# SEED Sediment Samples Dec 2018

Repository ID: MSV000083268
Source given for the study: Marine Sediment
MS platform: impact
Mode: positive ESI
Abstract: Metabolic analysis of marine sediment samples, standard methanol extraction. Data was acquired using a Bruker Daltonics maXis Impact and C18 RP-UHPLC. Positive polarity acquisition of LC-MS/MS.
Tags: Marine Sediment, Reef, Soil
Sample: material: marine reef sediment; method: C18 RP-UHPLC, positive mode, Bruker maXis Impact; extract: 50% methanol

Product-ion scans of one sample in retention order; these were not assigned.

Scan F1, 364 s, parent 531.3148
(113.0951,5)
(323.2544,5)
(375.1931,6)
(400.8127,5)
(529.2938,10)
(531.3133,100)

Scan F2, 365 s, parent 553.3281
(165.1249,5)
(295.2239,5)
(316.9071,4)
(323.2599,10)
(339.2559,4)
(551.3171,13)
(553.3267,100)

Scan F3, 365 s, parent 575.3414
(269.1725,6)
(323.2564,5)
(573.3270,9)
(575.3386,100)

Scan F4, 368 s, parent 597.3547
(321.2335,5)
(540.3009,23)
(540.8030,10)
(595.3483,8)
(595.8286,5)
(597.3505,100)

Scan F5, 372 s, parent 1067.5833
(301.1951,4)
(302.1715,6)
(303.1754,2)
(448.2241,7)
(449.2104,5)
(466.2389,4)
(467.2383,2)
(478.2303,2)
(583.3593,2)
(584.3463,2)
(601.3681,2)
(602.3594,16)
(603.3619,7)
(604.3669,2)
(748.4053,5)
(749.4053,3)
(766.4196,4)
(767.4230,3)
(902.5424,6)
(903.5527,3)
(904.5645,2)
(1067.5874,100)

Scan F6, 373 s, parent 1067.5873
(166.0488,2)
(226.9483,2)
(300.2104,3)
(301.1918,4)
(302.1744,12)
(319.1985,3)
(448.2303,7)
(449.2073,4)
(466.2318,9)
(478.2378,2)
(584.3547,2)
(601.3753,2)
(602.3619,17)
(603.3627,10)
(604.3685,2)
(748.4062,6)
(749.4127,3)
(766.4221,8)
(767.4151,2)
(902.5499,7)
(903.5558,5)
(1067.5867,100)

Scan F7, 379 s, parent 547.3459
(95.0862,4)
(137.1325,14)
(140.0670,7)
(149.0251,12)
(166.0496,6)
(199.1655,5)
(302.1978,5)
(357.1447,5)
(427.2055,5)
(531.3331,4)
(545.2945,6)
(547.3438,100)

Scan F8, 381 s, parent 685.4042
(89.0606,4)
(133.0852,7)
(177.1117,3)
(245.2292,2)
(307.2627,22)
(308.2652,5)
(481.2642,5)
(569.3196,4)
(569.9899,2)
(613.3416,2)
(641.3776,9)
(642.3842,4)
(660.0673,3)
(683.3904,6)
(683.7307,6)
(685.4016,100)

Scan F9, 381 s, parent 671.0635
(89.0584,6)
(133.0849,6)
(177.1104,3)
(200.9514,4)
(239.1455,3)
(263.2350,3)
(307.2631,14)
(308.2698,6)
(349.1793,3)
(437.2521,4)
(481.2597,3)
(569.3128,3)
(613.3498,4)
(626.6978,5)
(627.0435,4)
(627.3772,3)
(667.4141,3)
(668.4044,3)
(668.7130,4)
(669.0562,9)
(669.3967,6)
(671.0612,100)

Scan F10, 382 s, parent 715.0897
(89.0588,4)
(133.0855,2)
(177.1139,2)
(221.1367,2)
(307.2645,12)
(308.2707,2)
(349.1818,2)
(393.2065,4)
(437.2361,2)
(569.3149,2)
(657.3674,1)
(670.7277,6)
(671.0608,9)
(671.3869,4)
(700.4217,2)
(711.4294,5)
(712.4332,3)
(712.7470,4)
(713.0864,6)
(713.3552,2)
(713.4113,6)
(715.0868,100)

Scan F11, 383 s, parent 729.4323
(89.0588,3)
(133.0843,5)
(135.1174,1)
(145.0855,1)
(221.1398,1)
(305.1498,2)
(307.2616,10)
(308.2655,4)
(349.1781,2)
(427.1934,2)
(437.2393,2)
(479.3419,1)
(525.2947,1)
(569.3206,2)
(613.3327,1)
(685.4065,8)
(685.7324,9)
(686.0692,5)
(710.4160,1)
(727.4246,5)
(727.7627,5)
(729.4293,100)

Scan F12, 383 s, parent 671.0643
(89.0589,6)
(95.0857,7)
(133.0843,8)
(177.1143,3)
(307.2639,11)
(308.2642,3)
(357.1447,3)
(427.1993,4)
(437.2362,2)
(481.2591,3)
(525.3024,3)
(627.0345,7)
(627.3732,2)
(640.8766,3)
(641.1216,3)
(652.1277,4)
(652.3829,5)
(656.3836,2)
(668.7169,3)
(669.0562,7)
(669.3747,5)
(671.0597,100)

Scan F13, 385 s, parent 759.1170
(89.0592,3)
(133.0843,4)
(177.1131,2)
(226.9480,2)
(307.2640,12)
(308.2699,4)
(481.2663,2)
(569.3126,2)
(613.3401,2)
(657.3627,3)
(670.7295,2)
(701.4039,5)
(714.7542,10)
(715.0895,7)
(715.4210,4)
(715.7586,3)
(716.0853,2)
(755.4520,3)
(756.7773,3)
(757.1128,5)
(757.4566,4)
(759.1143,100)

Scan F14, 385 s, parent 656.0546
(89.0596,9)
(133.0862,13)
(137.1316,5)
(245.2256,5)
(307.2640,12)
(349.1851,5)
(537.3082,5)
(619.1057,12)
(641.1142,9)
(641.3815,12)
(641.6181,8)
(652.3848,6)
(652.6274,14)
(652.8877,12)
(653.0646,6)
(653.4024,5)
(654.0555,7)
(654.3788,5)
(656.0502,100)

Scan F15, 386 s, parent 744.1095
(89.0622,4)
(133.0870,9)
(137.1338,5)
(160.0388,4)
(177.1119,7)
(226.9503,4)
(284.1688,4)
(302.1727,5)
(307.2650,12)
(308.2668,4)
(448.2243,7)
(525.2931,5)
(700.0801,10)
(700.4117,11)
(700.7495,4)
(701.0732,4)
(706.9124,5)
(729.4196,5)
(740.4360,3)
(742.1003,5)
(742.4432,6)
(744.1049,100)

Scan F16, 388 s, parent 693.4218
(87.0403,3)
(133.0853,6)
(226.9515,3)
(307.2612,13)
(308.2638,5)
(670.7368,3)
(671.0568,7)
(671.4090,3)
(671.7266,3)
(690.0682,6)
(690.4095,12)
(690.7450,9)
(691.0698,3)
(691.4272,3)
(693.4213,100)

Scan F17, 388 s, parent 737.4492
(89.0579,1)
(95.0833,1)
(133.0878,3)
(177.1097,2)
(264.9269,1)
(307.2629,6)
(308.2664,3)
(437.2273,2)
(568.3031,1)
(658.3568,1)
(671.4092,3)
(690.0726,1)
(714.7426,2)
(715.0869,3)
(715.4400,2)
(734.1101,2)
(734.4279,4)
(734.7713,3)
(734.9368,2)
(735.1032,1)
(735.4403,4)
(737.4472,100)

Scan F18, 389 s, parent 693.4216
(89.0591,1)
(133.0844,3)
(177.1122,2)
(226.9512,1)
(307.2628,10)
(308.2662,2)
(613.3392,1)
(636.3735,1)
(646.0493,2)
(646.3812,3)
(646.7155,1)
(647.0516,1)
(675.4023,2)
(675.7341,1)
(690.0765,10)
(690.4101,19)
(690.7458,10)
(690.9147,1)
(691.0789,4)
(691.4172,3)
(691.7454,1)
(693.4214,100)

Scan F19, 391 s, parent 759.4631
(89.0597,1)
(95.0838,1)
(133.0853,3)
(177.1117,2)
(307.2630,10)
(308.2661,2)
(693.4195,1)
(693.9197,1)
(734.1032,1)
(756.4520,2)
(756.9518,2)
(757.4545,1)
(759.4604,100)

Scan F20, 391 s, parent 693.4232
(89.0602,3)
(95.0858,1)
(123.1174,1)
(133.0852,5)
(177.1119,2)
(307.2626,15)
(308.2664,3)
(627.3828,1)
(646.0507,2)
(646.3814,2)
(646.7192,2)
(675.3956,2)
(675.7314,2)
(676.0676,1)
(690.0754,11)
(690.4095,18)
(690.7425,10)
(690.9114,2)
(691.0790,5)
(691.4130,4)
(691.7465,1)
(693.4216,100)

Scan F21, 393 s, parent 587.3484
(89.0611,2)
(133.0858,4)
(145.0829,1)
(177.1125,2)
(284.1927,2)
(307.2634,11)
(308.2654,4)
(349.1840,1)
(393.2094,2)
(437.2331,2)
(481.2638,1)
(525.2796,2)
(537.2868,2)
(543.3193,2)
(543.6534,3)
(543.9918,1)
(569.3193,2)
(583.8616,3)
(584.3543,3)
(585.3400,3)
(585.6742,3)
(587.3459,100)

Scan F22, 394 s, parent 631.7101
(89.0603,6)
(95.0826,2)
(133.0853,3)
(144.0753,1)
(195.1216,1)
(307.2631,10)
(308.2702,2)
(393.2072,1)
(437.2330,1)
(481.2614,1)
(482.2619,1)
(525.2852,1)
(569.3124,1)
(587.3489,5)
(587.6796,4)
(588.0135,3)
(628.3801,2)
(628.8925,1)
(629.3692,3)
(629.7083,2)
(630.0314,2)
(631.7062,100)

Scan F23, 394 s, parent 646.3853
(89.0587,2)
(95.0854,1)
(133.0853,5)
(177.1125,2)
(239.1479,1)
(307.2639,12)
(308.2635,2)
(328.2223,1)
(437.2412,1)
(481.2594,2)
(537.2911,1)
(602.0232,6)
(602.3495,3)
(602.6952,2)
(603.0220,2)
(613.3387,1)
(631.7061,1)
(644.0355,3)
(644.3776,3)
(644.7141,3)
(644.8807,1)
(646.3828,100)

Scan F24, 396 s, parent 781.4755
(87.0428,1)
(89.0604,1)
(133.0857,4)
(177.1105,1)
(245.2229,1)
(307.2630,12)
(308.2652,2)
(715.4353,2)
(715.9319,2)
(778.4621,2)
(778.9726,1)
(779.4642,4)
(779.9553,1)
(781.4771,100)

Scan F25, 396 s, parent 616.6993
(133.0860,6)
(274.9259,6)
(290.0061,7)
(290.9305,6)
(307.2646,15)
(329.9643,5)
(331.9535,8)
(371.1622,4)
(391.9832,5)
(393.9709,18)
(413.9764,12)
(415.9772,7)
(455.9858,15)
(457.9817,6)
(475.9930,19)
(477.9865,26)
(540.0037,60)
(558.0168,23)
(572.6823,6)
(573.0029,5)
(615.0359,5)
(616.6976,100)

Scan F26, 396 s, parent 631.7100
(133.0869,7)
(158.9684,4)
(213.1865,8)
(214.1875,13)
(226.9492,4)
(227.1992,5)
(307.2620,17)
(371.1608,8)
(372.1663,5)
(587.6747,4)
(588.0069,6)
(627.8875,7)
(628.3725,10)
(629.0413,5)
(629.7031,8)
(630.0338,6)
(631.7082,100)

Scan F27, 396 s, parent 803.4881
(89.0597,2)
(133.0852,4)
(177.1128,1)
(213.1854,5)
(226.9467,1)
(289.2503,2)
(305.2538,1)
(307.2643,10)
(308.2659,3)
(371.1650,1)
(737.4539,6)
(737.9530,3)
(738.4574,2)
(800.4759,1)
(800.9681,1)
(801.4951,2)
(803.4896,100)

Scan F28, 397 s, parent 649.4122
(128.9530,1)
(177.1102,1)
(227.2017,1)
(307.2654,1)
(584.3477,1)
(646.0426,3)
(646.3857,5)
(646.7167,1)
(647.3786,3)
(647.8739,1)
(649.4141,100)

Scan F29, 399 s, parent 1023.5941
(90.9774,3)
(216.9259,3)
(226.9502,3)
(258.1853,6)
(284.1637,3)
(302.1803,4)
(405.2241,2)
(448.2248,3)
(449.2061,2)
(466.2362,5)
(558.3644,5)
(559.3712,4)
(601.3705,3)
(602.3567,10)
(603.3633,2)
(704.4150,4)
(748.3995,6)
(749.4207,2)
(766.4175,4)
(902.5468,4)
(1023.5960,100)

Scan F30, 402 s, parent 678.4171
(102.0681,1)
(133.0854,1)
(177.1116,1)
(307.2619,6)
(308.2662,2)
(612.3745,1)
(612.8755,1)
(621.3685,1)
(675.4092,1)
(675.9146,1)
(678.4158,100)

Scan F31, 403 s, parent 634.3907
(133.0853,1)
(307.2626,5)
(308.2650,1)
(337.2050,1)
(355.2148,1)
(568.3511,1)
(568.8509,1)
(577.3379,1)
(631.3815,1)
(631.8830,1)
(634.3898,100)

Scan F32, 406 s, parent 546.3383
(81.0687,1)
(89.0604,2)
(95.0868,1)
(109.1027,1)
(119.0836,1)
(131.0841,1)
(133.0859,2)
(135.1147,1)
(137.1313,1)
(245.2249,1)
(263.2365,1)
(307.2632,11)
(308.2703,2)
(431.2786,1)
(480.2867,1)
(489.2852,1)
(543.3247,2)
(543.3737,2)
(543.8275,1)
(544.3273,1)
(544.3764,1)
(546.3369,100)

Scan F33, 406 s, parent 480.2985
(81.0708,9)
(89.0595,4)
(90.9777,4)
(93.0729,6)
(95.0863,8)
(102.0688,5)
(133.0851,15)
(135.1200,6)
(161.1307,4)
(177.1120,4)
(218.0985,3)
(263.2371,4)
(284.1427,3)
(284.1939,8)
(307.2639,26)
(308.2659,5)
(421.2285,6)
(459.9352,6)
(460.2807,6)
(477.2875,4)
(477.8050,4)
(480.2980,100)

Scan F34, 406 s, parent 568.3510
(89.0606,1)
(95.0845,1)
(133.0860,2)
(177.1117,1)
(263.2359,1)
(307.2628,7)
(308.2670,2)
(431.2756,1)
(565.3443,1)
(568.3504,100)

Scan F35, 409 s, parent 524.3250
(89.0596,3)
(95.0859,3)
(184.0749,2)
(227.2069,2)
(307.2624,5)
(308.2644,2)
(309.2771,1)
(387.2462,1)
(458.7887,2)
(521.3173,1)
(522.3097,3)
(524.3248,100)

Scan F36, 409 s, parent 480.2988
(89.0607,6)
(463.2603,3)
(477.2894,4)
(480.2993,100)

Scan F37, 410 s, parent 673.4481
(89.0596,1)
(133.0849,1)
(200.9492,1)
(227.1996,4)
(607.3809,1)
(607.8667,1)
(670.4019,1)
(670.9005,1)
(673.4479,100)

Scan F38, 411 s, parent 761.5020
(133.0821,1)
(140.0680,1)
(177.1123,1)
(216.9204,1)
(226.9527,1)
(695.4065,1)
(695.9197,1)
(758.4592,1)
(758.9529,1)
(759.4707,1)
(759.9570,1)
(761.5027,100)

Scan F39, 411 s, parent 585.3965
(227.2005,100)
(228.2034,19)
(519.3201,5)
(582.8465,5)

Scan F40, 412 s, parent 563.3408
(227.2004,9)
(228.2030,1)
(497.3014,2)
(497.8005,1)
(560.8315,1)
(563.3401,100)

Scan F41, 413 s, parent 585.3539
(89.0618,1)
(133.0863,1)
(227.2019,8)
(228.2062,1)
(475.2874,6)
(475.7884,3)
(476.2875,1)
(483.2753,1)
(485.2688,1)
(497.2985,3)
(497.7993,1)
(505.2836,1)
(519.3145,15)
(519.8138,8)
(520.3214,2)
(527.3012,1)
(582.3436,1)
(585.3527,100)

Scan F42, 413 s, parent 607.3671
(227.2015,12)
(228.2011,2)
(307.2636,3)
(377.2315,2)
(475.2893,10)
(475.7905,5)
(476.2974,2)
(483.2705,2)
(497.3000,29)
(497.8033,17)
(498.3026,7)
(505.2890,3)
(519.3173,9)
(519.8151,4)
(520.3191,2)
(527.2952,3)
(541.3259,24)
(541.8286,12)
(542.3300,3)
(563.3424,1)
(604.8671,2)
(607.3664,100)

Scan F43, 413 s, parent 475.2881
(89.0602,2)
(133.0856,1)
(227.2004,31)
(228.2033,6)
(472.2787,2)
(472.7820,1)
(475.2875,100)

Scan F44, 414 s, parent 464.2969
(89.0600,2)
(133.0858,2)
(227.2002,100)
(228.2035,15)
(333.1870,4)
(377.2135,3)

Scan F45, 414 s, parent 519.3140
(133.0865,3)
(189.0432,2)
(227.2004,25)
(228.2080,6)
(419.2288,1)
(453.2775,4)
(453.7795,1)
(517.3138,2)
(519.3135,100)

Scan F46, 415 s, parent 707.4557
(707.4565,100)
(707.8112,2)
(707.9037,1)

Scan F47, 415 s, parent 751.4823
(751.4829,100)
(751.8494,2)
(751.9437,1)

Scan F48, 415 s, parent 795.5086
(795.5085,100)

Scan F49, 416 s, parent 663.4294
(463.2519,1)
(663.4304,100)

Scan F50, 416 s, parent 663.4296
(463.2521,1)
(663.4303,100)

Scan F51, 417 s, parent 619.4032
(419.2250,1)
(619.4041,100)

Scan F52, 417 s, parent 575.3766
(375.1993,1)
(575.3777,100)

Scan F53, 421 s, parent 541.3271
(200.9556,3)
(227.1996,4)
(228.2035,2)
(307.2621,2)
(539.3530,4)
(541.3259,100)

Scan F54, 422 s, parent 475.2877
(200.9502,9)
(227.1995,16)
(349.1813,7)
(437.2400,12)
(473.3176,7)
(475.2867,100)

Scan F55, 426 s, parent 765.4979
(226.9494,5)
(307.2647,4)
(762.4368,1)
(762.4883,1)
(763.4626,4)
(765.4960,100)

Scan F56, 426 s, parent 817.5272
(133.0867,3)
(158.9646,2)
(216.9251,3)
(226.9541,3)
(227.2005,4)
(307.2617,3)
(751.4753,3)
(799.9571,2)
(815.5035,3)
(817.5299,100)

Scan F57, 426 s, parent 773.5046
(133.0842,3)
(158.9610,3)
(226.9509,3)
(227.2010,4)
(307.2628,3)
(362.9209,2)
(525.2992,2)
(707.4583,5)
(708.4446,2)
(709.4636,2)
(771.4494,2)
(771.4909,3)
(771.9623,3)
(773.5030,100)

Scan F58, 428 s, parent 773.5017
(226.9507,6)
(227.1976,2)
(307.2608,3)
(707.4467,4)
(720.9135,1)
(753.1124,2)
(753.4428,2)
(770.4687,2)
(771.4865,3)
(771.9639,3)
(773.5051,100)

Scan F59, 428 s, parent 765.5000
(200.9517,4)
(226.9508,9)
(307.2636,7)
(308.2732,4)
(525.2900,3)
(763.1227,9)
(763.4570,19)
(765.4998,100)

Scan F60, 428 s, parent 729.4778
(89.0576,1)
(177.1127,1)
(200.9562,1)
(226.9544,1)
(307.2579,1)
(708.7576,1)
(709.0887,2)
(709.4260,1)
(727.3883,1)
(727.4372,3)
(729.4769,100)

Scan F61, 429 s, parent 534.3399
(89.0593,3)
(133.1035,4)
(262.9236,4)
(303.1499,2)
(309.0471,6)
(531.3499,53)
(531.8151,3)
(532.3528,32)
(534.3378,100)

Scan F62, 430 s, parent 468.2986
(80.9462,2)
(89.0603,4)
(105.0708,3)
(128.9519,2)
(133.0856,3)
(196.0853,2)
(216.9237,2)
(227.1997,2)
(262.9200,2)
(465.3158,2)
(468.2979,100)

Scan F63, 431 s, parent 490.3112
(90.9830,3)
(133.0849,3)
(161.1319,3)
(185.1166,4)
(265.0800,7)
(266.0769,3)
(487.3235,15)
(488.3034,6)
(488.3420,6)
(490.3104,100)
